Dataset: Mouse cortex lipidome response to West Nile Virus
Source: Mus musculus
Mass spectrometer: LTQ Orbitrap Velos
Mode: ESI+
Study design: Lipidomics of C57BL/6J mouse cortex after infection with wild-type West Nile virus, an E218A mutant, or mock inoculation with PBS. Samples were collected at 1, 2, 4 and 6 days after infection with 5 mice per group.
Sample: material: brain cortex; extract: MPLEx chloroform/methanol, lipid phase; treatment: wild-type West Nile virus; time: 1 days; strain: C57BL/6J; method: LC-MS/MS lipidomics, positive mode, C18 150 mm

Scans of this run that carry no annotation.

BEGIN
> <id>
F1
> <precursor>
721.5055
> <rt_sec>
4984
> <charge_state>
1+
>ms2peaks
[397.307,18]
[545.340,25]
[573.402,16]
[633.442,25]
[636.246,46]
[639.319,20]
[647.435,26]
[661.284,100]
[662.259,20]
[663.434,39]
[685.132,24]
[702.805,22]
[703.625,67]
[704.453,17]
END

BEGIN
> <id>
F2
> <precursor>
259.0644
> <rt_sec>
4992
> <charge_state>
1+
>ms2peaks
[86.121,22]
[157.043,29]
[175.112,71]
[199.128,54]
[201.127,33]
[203.090,49]
[213.185,56]
[215.133,31]
[217.053,97]
[223.130,24]
[231.153,21]
[240.274,93]
[241.261,100]
[242.202,36]
END

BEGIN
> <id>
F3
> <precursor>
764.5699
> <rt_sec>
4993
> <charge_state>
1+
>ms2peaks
[623.548,100]
[679.512,3]
[706.977,4]
[746.755,6]
END

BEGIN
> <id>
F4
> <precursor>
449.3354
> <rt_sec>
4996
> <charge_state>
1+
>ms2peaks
[90.036,48]
[111.998,64]
[123.116,78]
[146.067,62]
[149.023,100]
[150.026,94]
[154.051,42]
[203.235,41]
[258.805,50]
[293.300,47]
[379.935,59]
[394.291,50]
END

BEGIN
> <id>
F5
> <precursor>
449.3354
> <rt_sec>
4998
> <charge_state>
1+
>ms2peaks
[141.141,6]
[290.184,8]
[291.242,8]
[309.109,3]
[337.183,4]
[365.155,4]
[387.352,3]
[389.214,9]
[391.202,7]
[405.296,5]
[413.417,6]
[431.436,34]
[432.528,7]
[449.331,100]
END

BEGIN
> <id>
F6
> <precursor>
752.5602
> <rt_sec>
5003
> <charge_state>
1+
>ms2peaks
[361.307,33]
[364.236,29]
[389.365,11]
[392.214,100]
[521.409,10]
[666.886,10]
[667.584,9]
[674.442,9]
[692.479,33]
[693.380,16]
[709.589,47]
[710.371,10]
[734.599,57]
[735.542,29]
END

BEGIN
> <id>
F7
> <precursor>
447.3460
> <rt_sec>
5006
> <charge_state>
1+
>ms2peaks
[99.136,14]
[141.039,71]
[148.937,9]
[289.183,100]
[307.134,31]
[310.969,3]
[387.123,9]
[429.377,13]
[430.441,3]
[431.319,7]
[447.348,71]
END

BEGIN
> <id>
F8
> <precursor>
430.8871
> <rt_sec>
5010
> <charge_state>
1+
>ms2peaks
[208.877,11]
[210.903,7]
[311.326,8]
[318.901,52]
[320.903,100]
[343.044,5]
[412.336,4]
[413.330,4]
END

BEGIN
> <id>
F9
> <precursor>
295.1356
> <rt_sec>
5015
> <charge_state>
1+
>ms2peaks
[157.118,6]
[207.068,10]
[208.141,5]
[217.165,5]
[221.121,17]
[231.231,6]
[235.074,19]
[237.109,17]
[249.235,18]
[252.992,9]
[259.230,11]
[276.305,7]
[277.173,100]
[278.224,14]
END

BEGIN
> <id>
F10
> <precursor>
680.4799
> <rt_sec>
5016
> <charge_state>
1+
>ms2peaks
[325.341,19]
[406.358,14]
[423.682,17]
[547.506,15]
[548.566,15]
[578.700,21]
[595.248,64]
[606.305,15]
[620.018,15]
[620.689,33]
[622.390,31]
[624.612,53]
[662.562,100]
[663.539,34]
END

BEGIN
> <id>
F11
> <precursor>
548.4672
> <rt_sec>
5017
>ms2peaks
[95.085,13]
[109.102,15]
[110.060,33]
[133.085,13]
[167.941,11]
[252.272,11]
[264.268,100]
[282.280,13]
[305.138,35]
[306.140,18]
[331.302,11]
[341.304,31]
[470.125,11]
[472.876,14]
END

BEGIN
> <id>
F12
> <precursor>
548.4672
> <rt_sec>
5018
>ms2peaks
[264.206,24]
[305.147,11]
[306.176,12]
[341.262,29]
[463.130,13]
[464.165,12]
[471.315,16]
[475.382,74]
[488.470,21]
[490.195,16]
[530.491,100]
[531.317,57]
[531.945,43]
[540.030,62]
END

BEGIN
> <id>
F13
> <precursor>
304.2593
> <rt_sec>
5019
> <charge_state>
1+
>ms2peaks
[153.079,14]
[161.088,22]
[168.885,17]
[189.051,14]
[194.901,28]
[197.001,17]
[215.178,48]
[218.924,24]
[228.018,18]
[233.186,23]
[246.293,35]
[268.222,27]
[287.233,100]
[302.137,24]
END

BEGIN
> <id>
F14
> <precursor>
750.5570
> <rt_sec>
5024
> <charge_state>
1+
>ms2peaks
[364.306,29]
[365.322,52]
[390.359,100]
[609.493,90]
[634.301,29]
[638.375,34]
[665.132,76]
[690.565,42]
[692.708,27]
[693.796,23]
[707.618,34]
[715.678,29]
[731.751,31]
[732.612,86]
END

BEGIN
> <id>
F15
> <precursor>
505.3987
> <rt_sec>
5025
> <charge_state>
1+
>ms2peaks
[323.126,9]
[361.219,15]
[417.168,23]
[420.294,11]
[420.948,21]
[423.062,11]
[431.240,8]
[445.264,42]
[447.234,18]
[463.197,9]
[469.494,11]
[487.412,100]
[488.397,22]
[496.938,9]
END

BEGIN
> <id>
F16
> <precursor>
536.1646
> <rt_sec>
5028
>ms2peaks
[149.045,51]
[167.055,13]
[221.084,14]
[223.063,6]
[239.095,4]
[281.051,71]
[299.061,100]
[341.017,6]
[344.976,15]
[359.028,13]
[415.036,56]
[417.855,7]
[476.869,16]
[503.108,9]
END

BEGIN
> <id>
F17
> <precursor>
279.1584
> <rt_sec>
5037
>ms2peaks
[161.192,6]
[167.017,100]
[178.989,17]
[203.060,18]
[205.146,19]
[207.163,39]
[237.025,23]
[243.062,16]
[251.189,76]
[261.212,71]
[261.981,19]
END

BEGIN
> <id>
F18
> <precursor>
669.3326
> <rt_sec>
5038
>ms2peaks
[283.321,57]
[284.287,21]
[295.254,29]
[311.286,76]
[312.304,16]
[525.474,19]
[581.379,41]
[583.361,22]
[609.558,55]
[610.971,100]
[633.449,23]
[650.777,41]
[651.726,34]
[652.430,26]
END

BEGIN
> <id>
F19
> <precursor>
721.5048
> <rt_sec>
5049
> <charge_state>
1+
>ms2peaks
[533.389,33]
[547.432,29]
[551.543,30]
[561.387,25]
[577.449,25]
[580.621,51]
[595.309,36]
[623.602,48]
[636.215,81]
[661.404,87]
[663.464,37]
[677.266,29]
[703.374,100]
[704.486,26]
END

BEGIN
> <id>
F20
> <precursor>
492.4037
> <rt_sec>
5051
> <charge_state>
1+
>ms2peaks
[270.191,10]
[386.051,4]
[393.324,3]
[404.251,12]
[407.217,11]
[418.261,6]
[432.319,12]
[434.356,5]
[447.285,100]
[448.178,6]
[456.370,5]
[473.653,4]
[474.393,34]
[475.262,8]
END

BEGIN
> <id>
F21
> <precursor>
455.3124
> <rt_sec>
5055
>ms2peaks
[237.112,16]
[267.135,33]
[315.262,20]
[325.174,26]
[329.273,18]
[337.338,20]
[370.085,50]
[371.251,25]
[381.134,50]
[395.196,61]
[413.409,20]
[437.344,100]
[438.377,27]
[446.810,21]
END

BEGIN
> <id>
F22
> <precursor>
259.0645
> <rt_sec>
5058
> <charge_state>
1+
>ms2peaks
[134.916,7]
[157.073,9]
[175.212,24]
[199.114,51]
[200.026,12]
[201.002,20]
[203.165,18]
[213.068,11]
[216.074,11]
[217.101,60]
[232.006,9]
[241.213,100]
[242.214,47]
[259.066,72]
END

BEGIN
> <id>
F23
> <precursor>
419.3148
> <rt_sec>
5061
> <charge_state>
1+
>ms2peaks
[85.114,10]
[126.984,43]
[148.956,14]
[255.025,6]
[269.011,9]
[275.004,100]
[285.110,7]
[293.184,31]
[333.957,8]
[345.178,9]
[359.183,19]
[361.160,13]
[377.279,6]
[401.314,57]
END

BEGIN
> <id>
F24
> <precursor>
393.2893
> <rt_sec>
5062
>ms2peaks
[177.089,13]
[196.251,11]
[239.182,13]
[263.086,11]
[267.241,18]
[281.250,13]
[306.115,10]
[308.133,21]
[311.236,23]
[333.130,20]
[335.107,28]
[350.228,12]
[375.177,100]
[376.215,22]
END

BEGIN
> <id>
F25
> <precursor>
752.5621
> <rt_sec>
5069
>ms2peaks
[361.347,28]
[364.145,32]
[389.334,21]
[392.372,95]
[564.461,14]
[611.750,11]
[663.578,14]
[667.095,35]
[689.162,15]
[692.559,30]
[694.003,16]
[709.694,41]
[734.482,100]
[735.584,17]
END

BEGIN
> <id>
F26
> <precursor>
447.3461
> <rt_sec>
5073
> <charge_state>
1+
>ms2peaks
[98.993,12]
[141.000,61]
[149.043,10]
[289.014,100]
[307.083,27]
[429.235,21]
[430.252,4]
END

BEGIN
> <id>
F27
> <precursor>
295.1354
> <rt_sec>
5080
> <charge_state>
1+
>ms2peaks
[122.899,10]
[169.066,6]
[185.097,7]
[207.127,11]
[221.161,8]
[233.174,7]
[235.023,6]
[237.080,11]
[239.260,7]
[249.111,10]
[251.122,11]
[259.277,9]
[277.207,100]
[278.222,12]
END

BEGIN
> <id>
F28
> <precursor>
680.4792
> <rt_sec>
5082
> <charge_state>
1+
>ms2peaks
[296.125,20]
[308.139,24]
[441.299,32]
[492.176,19]
[536.298,22]
[546.529,21]
[595.008,55]
[595.949,22]
[620.405,93]
[624.538,73]
[634.694,22]
[636.346,20]
[662.350,100]
[663.371,58]
END

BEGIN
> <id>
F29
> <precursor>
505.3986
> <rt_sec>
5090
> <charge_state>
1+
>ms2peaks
[335.689,13]
[371.173,12]
[373.158,13]
[403.265,12]
[417.355,36]
[420.088,38]
[431.338,17]
[443.322,13]
[445.441,51]
[447.368,21]
[461.367,15]
[469.485,14]
[487.456,100]
[488.479,14]
END

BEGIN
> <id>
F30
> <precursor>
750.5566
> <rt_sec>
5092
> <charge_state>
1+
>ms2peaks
[364.286,22]
[366.336,25]
[390.309,79]
[609.629,71]
[663.601,22]
[665.156,52]
[687.694,20]
[690.028,41]
[690.733,42]
[691.939,25]
[692.751,24]
[707.466,65]
[732.485,100]
[733.422,27]
END
